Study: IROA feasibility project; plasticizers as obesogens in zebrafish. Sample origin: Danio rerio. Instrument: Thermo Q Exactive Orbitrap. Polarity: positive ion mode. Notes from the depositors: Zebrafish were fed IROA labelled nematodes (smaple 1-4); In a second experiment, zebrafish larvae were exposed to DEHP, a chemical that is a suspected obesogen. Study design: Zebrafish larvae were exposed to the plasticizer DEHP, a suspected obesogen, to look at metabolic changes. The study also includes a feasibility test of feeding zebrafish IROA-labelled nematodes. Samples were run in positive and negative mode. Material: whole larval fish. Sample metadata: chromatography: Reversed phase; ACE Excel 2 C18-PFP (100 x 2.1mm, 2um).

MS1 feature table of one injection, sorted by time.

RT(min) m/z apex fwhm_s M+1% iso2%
6.09 138.043 1.8e5 2 - -
6.09 307.043 1.7e5 3 12 10
6.09 163.026 1.6e5 3 12 -
6.09 408.149 1.6e5 2 22 -
6.09 537.167 9.0e4 2 27 -
6.09 353.039 8.7e4 3 12 -
6.09 314.145 5.1e4 2 - -
6.09 118.050 5.1e4 67 - -
6.09 133.049 5.1e4 3 - -
6.10 258.480 1.8e5 2 38 -
6.10 202.118 1.1e5 2 23 -
6.10 271.104 6.1e4 3 - -
6.13 90.521 5.5e4 3 - -
6.14 266.657 7.8e4 2 23 -
6.15 122.547 2.6e5 1 - -
6.15 124.076 7.6e4 3 - -
6.15 82.022 6.1e4 25 - -
6.17 125.060 1.7e5 3 8 -
6.17 129.536 9.6e4 3 - -
6.17 143.070 6.8e4 3 - -
6.17 318.053 4.2e4 2 - -
6.18 122.547 3.5e5 1 - -
6.18 183.062 1.5e5 3 10 -
6.18 161.081 5.0e4 3 - -
6.18 92.522 2.6e5 43 - -
6.20 271.153 1.8e5 3 28 -
6.20 245.142 8.6e4 2 21 -
6.21 89.035 7.4e4 6 - -
6.21 195.110 4.1e4 3 - -
6.22 90.550 6.0e4 12 - -
6.22 156.102 4.3e4 3 - -
6.23 306.081 1.7e5 3 13 -
6.24 85.076 7.9e4 15 - -
6.24 241.155 4.5e4 4 - -
6.24 77.999 7.0e4 9 - -
6.25 83.536 9.2e4 11 - -
6.25 102.055 8.3e4 69 - -
6.25 141.072 4.6e4 10 - -
6.25 99.014 1.1e5 19 - -
6.26 84.081 9.2e4 5 - -
6.26 113.963 3.1e5 101 - -
6.26 156.138 3.2e5 3 11 -
6.26 202.179 5.8e4 9 - -
6.26 162.453 5.8e4 3 - -
6.26 265.650 5.7e4 2 - -
6.27 131.049 3.4e5 3 10 -
6.27 103.054 2.9e5 3 13 -
6.27 155.079 2.4e5 3 - -
6.27 125.097 2.3e5 3 - -
6.27 109.074 2.1e5 3 - -
6.27 137.069 1.7e5 3 - -
6.27 107.049 1.2e5 3 - -
6.27 173.103 1.1e5 3 - -
6.27 91.053 7.4e4 2 - -
6.27 170.100 6.7e4 3 - -
6.27 162.002 6.3e4 82 - -
6.27 256.059 5.9e4 3 - -
6.27 210.050 5.7e4 3 - -
6.27 257.147 4.4e4 4 - -
6.27 194.088 3.2e5 2 - -
6.27 250.038 1.3e5 3 9 -
6.27 77.038 8.6e4 3 - -
6.27 164.994 6.7e4 105 - -
6.27 133.097 4.5e4 43 - -
6.27 222.644 4.3e4 2 - -
6.27 108.536 7.1e4 4 - -
6.27 113.069 6.0e4 3 - -
6.27 100.529 5.5e4 4 - -
6.28 246.144 1.1e5 3 - -
6.28 81.014 7.2e4 68 - -
6.28 108.518 6.1e4 11 - -
6.28 190.993 7.3e4 113 - -
6.28 77.999 5.8e4 2 - -
6.29 111.541 5.8e4 4 - -
6.29 163.997 4.3e4 36 - -
6.29 131.081 2.8e5 52 - -
6.29 90.976 8.5e4 82 - -
6.29 161.003 7.0e4 90 - -
6.29 206.102 5.2e4 2 - -
6.30 143.040 1.4e5 108 - -
6.30 129.066 9.0e4 56 - -
6.30 224.041 8.0e4 2 - -
6.30 89.035 6.9e4 61 - -
6.30 76.039 5.0e4 106 - -
6.30 141.072 4.4e4 67 - -
6.30 191.138 6.5e4 2 - -
6.31 118.123 1.9e5 5 6 -
6.32 229.621 5.0e4 2 28 -
6.32 83.037 6.5e4 3 - -
6.33 330.674 1.3e5 2 34 -
6.33 253.118 1.4e5 2 12 -
6.34 90.548 7.4e4 20 - -
6.35 90.521 6.5e4 2 - -
6.35 272.818 5.1e4 4 43 -
6.35 309.166 4.7e4 2 29 -
6.35 175.119 5.7e4 2 - -
6.36 137.045 3.5e5 2 5 -
6.36 275.074 7.7e4 2 - -
6.36 362.156 1.3e5 2 14 -
6.36 83.037 6.4e4 4 - -
6.36 214.635 6.1e4 3 29 -
6.37 202.118 2.4e5 2 18 -
6.37 228.133 5.2e4 3 - -
6.38 131.974 6.2e4 82 - -
6.38 187.554 6.1e4 2 - -
6.38 359.184 4.1e4 2 38 -
6.39 288.658 2.0e5 2 25 -
6.39 172.121 7.3e4 3 20 -
6.39 90.503 6.7e4 13 - -
6.39 90.550 5.1e4 7 - -
6.40 152.056 1.2e5 2 - -
6.40 268.104 6.9e4 2 - -
6.40 243.145 4.1e4 3 - -
6.41 212.091 1.9e5 2 13 -
6.41 269.113 7.0e4 3 - -
6.41 113.060 9.9e4 14 - -
6.42 323.068 5.0e4 2 29 -
6.43 216.133 7.8e4 2 21 -
6.44 83.037 6.9e4 7 - -
6.44 271.049 6.3e4 2 22 -
6.45 239.150 1.2e5 3 38 -
6.46 332.174 4.2e4 2 34 -
6.47 119.001 9.3e4 107 - -
6.48 116.546 4.7e4 4 - -
6.48 87.004 4.2e4 57 - -
6.48 185.627 2.5e5 5 21 -
6.48 241.104 4.1e4 2 - -
6.49 219.134 1.0e5 3 14 -
6.50 287.076 7.3e4 2 27 -
6.50 370.244 5.4e4 5 19 -
6.50 97.514 1.2e5 100 - -
6.51 123.080 1.4e5 11 - -
6.51 219.125 1.2e5 3 - -
6.51 212.111 5.9e4 2 - -
6.51 189.123 1.3e5 3 10 -
6.52 313.515 1.8e5 3 46 -
6.53 239.102 3.3e5 2 12 -
6.53 296.124 6.2e4 2 12 -
6.54 220.647 1.0e5 2 26 -
6.54 90.503 7.2e4 9 - -
6.54 220.116 6.8e4 2 20 -
6.54 77.999 6.5e4 20 - -
6.54 267.134 1.9e5 2 16 -
6.54 228.133 1.4e5 2 - -
6.54 83.037 6.8e4 3 - -
6.55 85.076 1.1e5 62 - -
6.55 83.536 9.0e4 14 - -
6.55 303.512 6.3e4 3 49 -
6.55 150.092 5.9e4 3 - -
6.56 214.634 6.0e4 3 - -
6.57 285.082 8.7e4 2 - -
6.57 153.041 6.9e4 2 - -
6.57 89.507 1.3e5 26 - -
6.57 140.107 9.5e4 9 - -
6.58 215.139 5.7e4 6 - -
6.59 252.072 5.1e4 2 - -
6.59 70.514 4.4e4 19 - -
6.60 287.076 1.1e5 2 32 -
6.60 294.145 1.0e5 2 17 -
6.60 312.182 8.1e4 4 59 -
6.60 209.637 8.0e4 2 17 -
6.61 281.113 1.0e5 2 17 -
6.61 118.030 5.7e4 2 - -
6.62 107.541 3.6e5 3 - -
6.62 116.546 3.4e5 3 - -
6.62 124.087 1.4e5 91 8 -
6.62 201.043 1.1e5 3 - -
6.62 159.113 9.0e4 2 - -
6.62 150.049 9.0e4 2 - -
6.62 98.536 8.8e4 2 - -
6.62 119.551 7.7e4 2 - -
6.62 242.099 5.2e4 2 - -
6.62 110.044 5.0e4 3 - -
6.62 124.037 4.7e4 65 - -
6.62 145.070 4.2e4 2 - -
6.62 159.054 4.2e4 2 - -
6.62 128.054 3.2e5 3 - -
6.62 228.134 9.5e4 2 - -
6.62 111.060 4.2e4 2 - -
6.63 139.562 7.8e4 2 - -
6.63 182.052 5.6e4 2 - -
6.63 265.080 4.7e4 2 - -
6.63 197.078 4.7e4 2 - -
6.63 127.050 3.5e5 2 - -
6.63 246.145 1.5e5 3 13 -
6.63 170.544 1.1e5 2 - -
6.63 115.075 7.6e4 3 - -
6.64 216.099 5.7e4 11 - -
6.65 145.035 3.5e5 180 - -
6.65 161.610 4.5e4 2 - -
6.65 134.044 2.8e5 3 6 -
6.65 240.181 2.7e5 2 13 -
6.65 212.149 1.0e5 2 - -
6.65 83.536 9.8e4 13 - -
6.65 166.122 7.2e4 7 - -
6.65 126.043 5.6e4 2 - -
6.65 317.182 4.8e4 2 - -
6.66 244.165 6.3e4 2 - -
6.67 222.644 2.1e5 2 24 -
6.67 307.079 5.2e4 2 26 -
